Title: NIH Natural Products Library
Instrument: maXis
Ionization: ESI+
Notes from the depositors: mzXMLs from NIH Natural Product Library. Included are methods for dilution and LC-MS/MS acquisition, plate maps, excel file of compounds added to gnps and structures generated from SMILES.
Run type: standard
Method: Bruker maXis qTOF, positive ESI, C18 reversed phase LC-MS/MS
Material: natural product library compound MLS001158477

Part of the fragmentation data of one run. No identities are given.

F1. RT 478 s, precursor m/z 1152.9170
```text
131.0275	322
208.0335	284
226.9454	238
243.2300	251
282.9373	277
297.0972	245
341.0114	348
342.9658	245
355.0646	290
357.0618	309
358.0860	393
359.0659	245
373.0901	271
393.2259	277
414.2675	238
430.0920	232
473.1072	251
538.3943	258
572.0864	245
676.1215	232
699.4260	322
719.9604	258
975.3854	277
1090.0845	309
1133.1818	284
1133.6978	245
1139.7839	258
1151.2643	999
```

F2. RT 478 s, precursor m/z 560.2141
```text
150.1258	338
165.0550	379
175.0751	387
179.0707	685
184.8922	451
197.0753	346
225.7872	435
234.1107	411
236.1157	387
237.1395	403
239.0946	395
249.1005	354
274.1057	379
278.7149	354
281.2993	371
299.0920	427
318.1363	362
334.1440	500
347.7964	435
371.1533	362
446.2463	741
448.2668	846
478.3163	403
503.3106	612
503.3464	403
546.9158	379
558.3708	999
558.4869	403
```

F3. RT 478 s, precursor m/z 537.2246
```text
99.1163	489
126.0657	422
158.9673	522
184.8881	777
195.1300	477
199.0950	444
200.8625	433
204.0881	544
228.0389	411
235.0710	389
272.9866	377
300.1618	477
301.8088	455
324.9134	389
365.2358	422
369.1411	400
371.1667	433
425.7906	400
449.9519	355
462.3468	522
479.2398	377
488.3188	355
513.2856	544
529.9766	389
534.2969	544
534.3268	500
535.2911	589
535.3345	999
```

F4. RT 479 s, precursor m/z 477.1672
```text
107.0626	306
125.0576	201
143.1110	206
149.0742	232
153.0538	999
156.9966	217
171.0651	217
172.1153	248
174.1153	190
191.0342	285
193.0449	275
219.1439	259
235.0558	264
253.0677	481
259.0873	201
303.1242	285
304.1177	322
305.1029	232
305.1755	217
315.0661	201
348.1529	248
365.1955	782
365.2511	217
366.1920	359
373.1671	238
388.1545	375
474.0777	206
474.4244	190
```

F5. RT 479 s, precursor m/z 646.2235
```text
97.0997	355
119.0010	307
121.0615	349
135.0817	307
162.0111	337
173.1371	343
186.1256	307
189.1291	511
190.1632	463
206.1576	355
216.1364	289
280.1572	608
281.1626	283
299.1592	289
303.1416	295
343.1281	355
362.1543	518
379.1735	301
396.2669	307
416.2144	289
526.3906	343
528.3925	349
534.3138	343
576.3773	343
586.4031	999
587.4100	319
642.4122	560
644.4194	403
```

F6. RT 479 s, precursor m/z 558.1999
```text
134.0636	328
147.1196	328
164.1180	418
180.1332	336
190.1220	567
200.1044	373
205.1985	328
208.1312	440
218.1208	447
234.1260	343
236.1239	806
237.1299	328
247.1412	328
275.1117	380
303.1619	358
305.1847	716
388.2498	999
389.2579	492
446.2502	813
448.2642	433
500.3621	880
502.2264	321
502.3637	328
505.4430	433
518.3619	373
527.3271	358
555.3708	365
556.3954	358
```

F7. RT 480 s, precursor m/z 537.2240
```text
122.0975	500
155.0651	500
160.1068	670
170.0115	552
173.0797	578
184.8876	486
185.1523	526
225.1122	565
241.1149	486
301.2009	539
303.1349	486
318.7903	473
351.1342	999
357.2584	552
369.2148	618
373.1791	473
415.8008	486
428.0157	500
428.8438	539
452.9802	710
465.2404	526
488.3237	539
493.2487	670
505.3003	539
514.7753	552
534.3434	723
535.4172	696
535.4666	696
```

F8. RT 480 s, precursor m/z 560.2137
```text
117.0702	416
135.0911	527
159.2040	407
174.0945	407
179.0766	444
190.1314	500
214.1699	416
218.1138	407
234.1202	814
236.1346	721
238.1204	500
250.1826	416
252.1246	425
254.1342	490
274.1028	398
281.2975	425
305.1674	500
306.2024	675
321.0900	500
350.2137	416
388.2456	795
389.2553	481
429.2230	463
448.2715	999
500.3730	832
501.7989	416
520.8077	453
557.4346	610
```

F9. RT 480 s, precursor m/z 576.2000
```text
119.1010	460
122.0975	442
128.9561	318
158.9618	336
168.9182	318
181.0829	389
208.9390	433
240.2350	371
284.2718	469
320.9937	389
333.0067	380
333.1884	318
336.1120	336
371.1640	416
389.2347	345
408.3267	318
465.2276	345
532.3303	380
535.2180	354
537.2388	327
540.8038	336
568.0007	371
570.7171	548
573.3867	531
573.4359	884
573.5182	345
574.3650	708
574.4008	999
```

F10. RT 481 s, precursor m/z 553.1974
```text
109.1031	361
117.9569	453
133.0884	425
163.1126	388
211.1312	509
214.1116	333
218.1289	601
234.1049	333
274.0105	324
298.3523	370
313.1927	398
326.9942	315
327.0590	425
328.8467	324
329.2366	324
345.1628	398
448.3790	379
482.2645	370
517.2709	370
518.8247	407
521.7574	500
547.9793	361
550.6259	888
551.2679	490
551.3624	777
551.4067	444
551.4781	379
551.6295	999
```

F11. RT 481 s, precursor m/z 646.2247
```text
121.0140	999
122.0183	432
135.0032	540
153.0083	585
158.9655	414
165.9976	396
189.1312	378
207.1477	648
234.1375	504
241.1057	405
281.1549	522
286.0328	387
293.1180	387
293.2543	450
302.1339	405
319.1315	387
409.7798	450
475.4008	405
503.5078	486
535.3054	396
576.3892	765
576.8671	522
586.4001	567
614.9775	504
642.9350	747
643.3818	414
643.4354	486
644.6647	414
```

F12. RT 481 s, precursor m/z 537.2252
```text
129.9862	999
156.0802	768
180.1331	614
185.8921	634
197.9760	634
200.9470	749
213.0526	980
230.9271	749
252.8589	519
269.1461	557
272.7859	461
282.2749	691
283.2790	768
300.0927	634
308.8055	634
321.9032	730
328.9690	826
363.7993	922
369.2013	980
370.2010	614
376.2337	807
381.3001	480
426.9658	519
471.2952	691
511.7490	691
528.9872	807
534.3474	519
535.4024	980
```

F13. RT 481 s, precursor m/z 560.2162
```text
121.0615	346
126.0634	286
132.1187	333
133.0652	380
184.8840	307
190.1220	873
191.1167	320
192.9093	346
208.1024	386
218.1194	320
226.9521	373
236.1245	739
247.1693	320
255.1554	400
272.1617	340
305.1998	360
388.2438	460
389.2464	273
448.2693	473
449.2589	373
477.3288	280
498.3544	280
500.3729	506
501.3731	999
557.4671	293
558.2706	353
558.3611	373
558.3945	280
```

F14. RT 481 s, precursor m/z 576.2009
```text
122.1039	468
123.0890	468
133.0813	708
172.0650	518
177.0876	531
200.1494	544
215.0822	493
221.1371	619
243.9351	594
284.8085	632
309.1974	683
337.1267	645
341.2986	442
357.1413	493
371.1610	923
401.2466	455
426.3368	518
438.2418	455
506.6874	468
521.1976	556
530.8061	544
535.2386	898
546.3574	556
546.3993	632
568.4221	632
573.4128	999
573.9064	632
574.4051	645
```

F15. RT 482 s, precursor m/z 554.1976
```text
97.0663	679
161.0978	753
163.1225	568
181.1496	518
184.8776	469
236.1310	580
254.1296	642
255.1650	494
266.9564	469
289.1613	494
299.3519	568
300.3548	494
303.1449	568
309.8697	568
353.9252	679
359.2696	604
388.2771	481
391.2829	679
441.2718	469
475.1702	580
510.4037	506
517.2702	654
518.3345	568
550.6340	580
551.6263	925
552.3845	999
552.4172	617
552.6376	765
```

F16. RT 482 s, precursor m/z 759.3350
```text
129.9982	526
135.0031	999
202.1281	548
216.9221	430
217.1039	408
249.1790	505
301.2143	408
311.0691	430
316.1904	483
318.8751	440
352.7991	483
359.8923	430
395.8865	494
405.8405	408
433.2968	408
491.1305	526
535.3116	419
537.3189	451
601.8204	440
624.5891	473
647.4512	537
659.9129	451
692.1078	419
756.5024	752
756.5735	430
757.4753	451
757.5286	806
757.5867	623
```

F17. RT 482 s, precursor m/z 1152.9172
```text
193.0807	261
209.0279	326
226.8082	201
226.9551	191
240.0989	236
265.9622	201
280.9056	191
281.0724	191
292.1710	186
341.0187	216
350.9026	201
356.1640	266
374.1019	276
378.1587	211
431.0758	211
433.0823	206
465.2280	351
501.2276	251
523.8682	226
533.1978	221
601.8839	246
618.1544	216
747.3719	221
923.4055	206
925.4448	261
1078.7985	221
1151.2811	999
1151.3617	236
```

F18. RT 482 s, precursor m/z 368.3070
```text
95.0746	803
101.9579	901
114.1320	764
115.0567	901
131.0822	549
132.9688	647
158.0432	98
276.9004	529
280.0390	529
284.2848	784
324.3161	999
330.3132	744
331.2363	725
```

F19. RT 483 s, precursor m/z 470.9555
```text
114.9242	90
116.0520	300
116.0728	74
117.0545	144
118.0467	97
123.0777	94
125.0574	92
127.9000	81
128.1398	169
128.9556	109
137.0152	83
153.0563	83
172.1148	999
173.1170	247
176.0057	99
185.8891	70
219.9958	83
242.9787	81
264.0406	68
264.9145	68
266.0138	79
286.0489	79
318.7822	72
357.0656	107
387.2924	105
423.2187	70
429.2836	74
468.2893	96
```

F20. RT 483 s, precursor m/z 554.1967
```text
107.0809	916
114.0659	982
133.0696	716
177.1111	583
187.2266	799
221.1309	683
226.9488	666
236.1243	616
237.1226	649
250.1783	616
291.9053	649
299.3377	599
300.3578	666
302.3306	599
303.1652	666
311.2898	633
353.1762	583
391.2782	583
392.2841	833
525.2897	716
544.0424	699
550.6212	999
550.6683	666
551.3504	933
551.6390	783
552.3557	599
552.6335	766
```

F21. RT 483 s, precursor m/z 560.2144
```text
137.0572	364
149.1104	383
161.0850	374
163.1071	383
165.0522	402
169.0652	411
182.8920	429
185.0976	364
209.1226	429
216.0948	448
219.1170	392
232.7572	374
236.1215	691
237.1195	411
254.1483	364
301.0239	411
330.1862	364
336.1256	448
359.1370	402
446.2478	374
477.2020	467
498.3615	383
500.3615	999
501.3765	523
513.2757	402
540.6449	364
543.8056	476
557.4094	691
```

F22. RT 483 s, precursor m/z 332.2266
```text
107.9663	176
119.0898	999
128.1297	98
129.9827	401
202.1561	215
203.0570	431
240.2686	999
241.2657	157
248.7359	49
258.1202	304
301.1828	343
315.8007	206
316.1014	137
```

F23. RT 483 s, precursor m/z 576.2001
```text
127.8865	622
184.8888	955
186.0330	782
189.8364	796
216.9361	680
217.2766	550
240.9536	536
284.9458	420
297.0694	434
346.7981	478
371.1546	434
371.1878	782
401.6648	565
429.3207	420
483.3083	550
487.3157	507
499.3394	579
520.8243	622
529.5771	565
532.3574	999
542.8732	579
544.2931	521
551.2056	449
554.0127	897
569.7317	449
574.0200	579
574.3659	463
574.4230	941
```

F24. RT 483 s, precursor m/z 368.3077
```text
158.0980	963
174.1097	999
189.0009	545
251.1556	617
268.2648	727
301.2035	799
302.0850	835
309.7642	817
321.1354	654
325.1927	799
331.9751	690
348.3120	763
352.3912	454
```

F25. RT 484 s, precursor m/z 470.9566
```text
111.8409	123
114.0236	111
116.0531	358
117.0551	215
140.1479	133
146.1170	99
151.0098	106
172.1164	999
173.0768	99
173.1148	306
174.1099	99
184.8859	91
185.1222	86
204.0880	96
207.0815	96
217.0335	86
219.0289	96
242.0890	101
252.8810	86
271.0268	89
282.2113	84
286.0261	86
321.1429	106
362.2218	89
399.2079	94
429.3914	118
469.2881	94
469.3791	109
```

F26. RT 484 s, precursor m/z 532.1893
```text
107.9664	618
133.0882	603
158.9653	587
161.0220	825
184.8894	809
185.8867	729
204.0710	761
211.0210	650
226.9489	666
233.0946	539
274.7815	603
284.1639	523
295.1860	571
312.9287	523
315.0164	539
331.9211	793
342.2690	634
402.2079	539
403.2744	507
404.2661	571
523.6813	587
529.0030	507
529.2938	682
529.3948	793
530.3429	523
530.4095	999
```

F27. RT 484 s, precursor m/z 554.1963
```text
129.9902	530
163.0005	593
164.1154	640
206.9927	609
217.9345	827
227.1320	827
241.1856	562
245.0087	530
254.1359	671
283.2706	999
298.3438	593
391.3011	577
391.3109	718
407.7029	671
429.2718	656
445.7271	671
463.3484	624
467.2595	624
477.2678	562
509.3205	687
550.6194	593
551.3651	765
551.6292	936
552.3151	671
552.3959	843
552.6479	577
```

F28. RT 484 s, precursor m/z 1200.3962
```text
158.9607	333
183.0618	364
219.1699	713
220.1733	403
226.9547	999
265.9566	349
270.9875	387
360.0319	356
431.9274	387
434.8858	403
447.1107	379
455.1933	318
472.2547	318
503.4083	349
504.2263	302
520.9749	441
524.8343	302
533.1149	302
660.8385	286
686.4382	403
733.3890	333
750.8198	318
842.9619	302
856.8465	318
885.5897	294
921.5829	697
922.6049	581
967.6866	310
```

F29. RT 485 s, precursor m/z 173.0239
```text
129.0846	388
144.0840	369
153.0614	446
154.0677	378
155.0574	378
156.0851	378
157.0489	87
157.0838	466
159.0965	727
160.1026	999
```

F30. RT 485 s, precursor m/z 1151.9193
```text
107.0192	523
143.1181	534
158.9640	488
224.0679	500
226.9576	500
286.9925	465
300.8517	500
313.3548	441
322.2892	639
357.0735	999
357.1036	453
374.1133	639
405.8363	488
430.1010	465
446.1264	465
447.1190	476
462.1539	500
503.9180	476
521.7247	581
524.8206	453
530.2833	465
537.9187	488
642.9265	465
690.0253	534
759.5709	593
761.5413	500
883.8848	476
924.0344	511
```

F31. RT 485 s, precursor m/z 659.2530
```text
182.1179	469
184.1649	371
184.8899	318
206.1146	451
223.1410	999
233.0096	362
245.1230	389
252.8683	451
259.1704	610
269.1721	327
269.2081	336
270.1478	477
292.1607	477
306.2108	362
320.8529	628
375.2151	336
382.2761	407
414.2852	327
435.2179	345
465.3501	415
487.3339	398
488.3141	345
515.4068	336
544.3588	354
548.3549	371
576.3882	354
599.4307	389
600.4686	469
```

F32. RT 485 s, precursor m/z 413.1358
```text
129.0598	197
131.9724	156
143.8978	168
163.9676	131
170.9234	172
171.0073	151
172.0050	119
176.0324	213
185.8949	201
188.2168	225
189.0119	512
213.0265	205
242.0984	151
244.9434	143
253.0172	197
256.7831	147
273.0128	147
279.1438	205
281.9106	168
290.0589	127
298.2511	205
301.1395	999
304.1472	123
308.1939	172
354.1912	192
371.1581	291
372.1683	127
411.3441	172
```

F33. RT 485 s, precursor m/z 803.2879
```text
189.0137	37
301.1415	106
302.1447	31
413.2654	999
414.2688	290
415.2714	44
```

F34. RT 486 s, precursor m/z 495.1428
```text
173.1266	537
189.0040	507
200.1016	462
211.0615	492
226.1493	612
233.8550	358
285.0102	373
292.0894	627
302.1512	477
308.7007	462
312.8091	433
340.4016	448
352.1677	388
357.1564	492
358.2556	418
367.9490	627
369.7340	537
378.2013	477
378.3136	388
408.1211	224
411.1866	567
415.2729	806
437.4922	448
447.2119	343
459.0360	433
493.3173	999
```

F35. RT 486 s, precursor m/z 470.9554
```text
116.0258	109
116.0533	730
118.0562	198
129.9885	140
132.9826	126
159.1461	115
171.0093	155
172.1149	999
174.1116	232
182.1153	140
184.8868	212
195.9955	117
204.0853	212
211.0760	120
249.0711	255
270.0186	146
276.2484	112
284.0198	117
284.3520	120
285.0404	143
286.0397	123
305.1306	329
361.1919	275
361.4005	157
362.2261	263
414.2555	129
468.3445	177
469.4478	117
```

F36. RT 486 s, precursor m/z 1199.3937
```text
203.2360	381
219.1745	999
223.9429	355
226.9475	347
301.1761	364
510.1386	313
588.5989	339
598.6267	330
619.2882	321
651.0977	652
661.5246	389
713.8004	364
731.4151	482
769.8025	372
828.9446	339
843.5287	389
899.5980	313
921.5955	559
922.5745	347
922.6438	398
923.5913	576
924.7670	347
1054.6115	321
1057.3020	347
1113.9889	330
1126.5591	372
1168.0780	339
1185.6249	364
```

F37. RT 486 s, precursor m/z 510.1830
```text
102.0685	505
116.0580	439
118.0865	450
122.0949	999
148.9600	362
170.9911	505
171.0119	450
186.8867	494
252.8811	439
284.2896	505
301.1425	505
302.1305	494
337.1999	384
373.1556	549
374.1751	351
413.2718	791
414.2732	593
422.1024	329
507.3182	384
507.4270	571
508.3241	417
508.5366	351
```

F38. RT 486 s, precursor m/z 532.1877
```text
123.1177	211
125.1222	169
142.0985	197
144.0745	216
151.1322	263
173.0847	178
184.8933	267
196.9775	174
202.1027	225
218.0698	188
232.9550	174
269.1298	169
283.2720	281
306.1359	235
312.8267	206
332.7994	192
336.8600	183
366.1378	206
417.2301	220
429.2885	216
431.2412	183
482.2814	202
487.3209	230
495.0042	286
495.2981	999
513.2585	300
529.3767	263
530.4075	333
```

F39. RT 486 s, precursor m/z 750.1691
```text
113.8558	119
134.0566	108
158.9637	124
193.1001	113
206.8955	108
226.9552	132
251.1005	132
302.8262	113
319.2165	111
331.2110	119
348.3237	113
387.2050	130
413.2617	483
414.2693	194
415.2753	138
454.1920	119
483.2041	111
545.4462	146
587.8989	113
694.3522	259
695.3501	186
696.3421	135
709.3791	999
710.3729	459
711.3782	688
712.3743	216
747.5019	113
747.8672	165
```

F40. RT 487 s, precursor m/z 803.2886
```text
171.0056	34
189.0167	51
301.1402	208
302.1428	55
413.2667	999
414.2681	191
415.2706	57
```

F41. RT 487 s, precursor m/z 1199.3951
```text
163.1150	215
177.1221	172
219.1726	999
220.1734	156
261.1931	195
265.1194	172
320.8544	148
332.8430	180
563.2291	191
618.7437	180
725.7828	156
841.4261	176
844.7779	148
857.1559	148
899.6472	172
900.6060	152
921.5908	550
922.5700	273
922.5927	148
922.6094	242
923.6030	269
1009.2149	144
1126.2521	152
1157.7347	152
1176.6852	144
1182.3312	160
1188.9375	168
1189.9535	148
```

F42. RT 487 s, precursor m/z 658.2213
```text
132.0845	389
150.1299	591
165.0909	389
172.1156	591
178.1274	357
182.1073	435
184.8869	344
201.1263	415
202.1621	363
219.1346	344
222.9731	389
228.1348	863
229.1394	558
230.1413	337
246.1481	967
247.1318	999
256.1348	447
274.1437	831
292.0929	350
292.1507	493
310.1627	409
314.1267	740
343.8622	357
374.1661	759
487.2700	363
546.2832	389
598.4075	694
599.4266	402
```

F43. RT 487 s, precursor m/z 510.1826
```text
107.0708	699
122.0952	816
177.1168	466
186.1012	666
191.1360	749
201.8170	866
255.1142	633
285.1178	400
288.0490	316
301.1558	682
326.1991	450
340.3540	466
371.1651	633
413.2581	666
421.2034	949
423.1499	466
430.6918	999
451.1855	682
453.3399	733
472.0994	350
507.3387	416
508.3287	716
508.3691	450
508.5289	666
508.5980	682
```

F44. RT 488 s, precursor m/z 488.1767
```text
135.1049	468
145.9151	478
168.9129	414
171.0015	478
172.8230	319
249.0629	425
283.8086	266
307.8062	255
361.2017	457
365.0343	330
374.2403	574
391.1844	287
391.2986	446
398.2743	436
400.2707	457
401.3146	489
417.2384	404
441.3139	351
443.2686	255
473.3197	457
479.4708	308
485.3702	999
486.3483	319
486.4998	489
```

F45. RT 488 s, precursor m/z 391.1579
```text
111.0488	166
119.0531	163
121.0255	236
126.9297	108
148.9698	163
149.0230	999
150.0280	520
152.9360	55
168.0426	142
240.1515	118
279.1580	111
280.1624	125
283.1485	111
383.9828	118
389.2501	163
```

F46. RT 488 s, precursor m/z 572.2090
```text
121.0564	166
124.1125	173
134.0290	159
135.0286	153
159.1035	179
174.1282	374
175.1057	212
177.1247	182
201.0713	185
202.1216	397
220.1276	156
230.1215	156
244.1280	182
248.1286	583
249.1293	205
266.1357	999
267.1440	225
288.1223	508
317.1707	228
318.1704	189
371.1630	169
400.2465	208
438.3087	156
460.2717	446
461.2766	185
512.3732	417
513.3764	247
569.3475	153
```

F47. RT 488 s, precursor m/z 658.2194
```text
121.1054	269
151.1078	280
178.0820	269
187.8866	315
201.1319	456
228.1357	362
229.1252	286
230.1547	315
238.1279	374
246.1458	742
260.1681	257
270.1692	345
274.1400	835
283.7382	257
292.1535	999
310.1607	275
314.1332	263
335.8637	257
374.1550	450
375.1513	269
381.2654	263
426.2582	491
440.0772	374
486.2699	257
546.2985	829
554.8809	269
598.4017	555
604.0297	275
```

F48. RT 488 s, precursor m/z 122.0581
```text
106.0664	999
106.1010	46
107.0734	848
```

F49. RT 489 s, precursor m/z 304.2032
```text
146.8229	24
161.1131	186
182.8601	105
212.1183	191
212.2363	999
212.9249	57
213.0614	24
213.2439	191
214.0270	48
258.9881	205
274.9896	72
275.3198	177
286.1639	139
288.1605	120
```

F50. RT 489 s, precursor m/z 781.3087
```text
107.0488	165
139.0076	161
149.0670	184
169.1225	200
189.0149	192
193.0836	176
283.2858	161
301.1420	165
302.1548	215
311.1114	196
391.2805	999
392.2839	235
392.3190	243
409.2921	180
413.2665	458
414.2690	713
416.2673	176
417.3753	192
472.2595	184
665.4180	161
714.3751	262
749.0491	176
751.0386	231
777.5535	266
777.6863	165
778.5624	204
779.5051	204
779.5425	184
```

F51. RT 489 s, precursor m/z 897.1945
```text
107.0494	687
108.0547	164
147.0111	199
149.0592	293
159.0859	191
163.1119	999
205.1257	191
247.1350	226
309.1359	355
320.8768	164
344.3422	172
351.1354	215
397.1709	168
413.2679	164
415.1731	308
469.9311	164
563.2253	937
564.2260	414
615.8164	187
619.2958	441
619.3974	180
620.2916	445
621.2949	183
675.3547	679
676.3493	367
711.2588	230
862.5662	172
880.4510	195
```
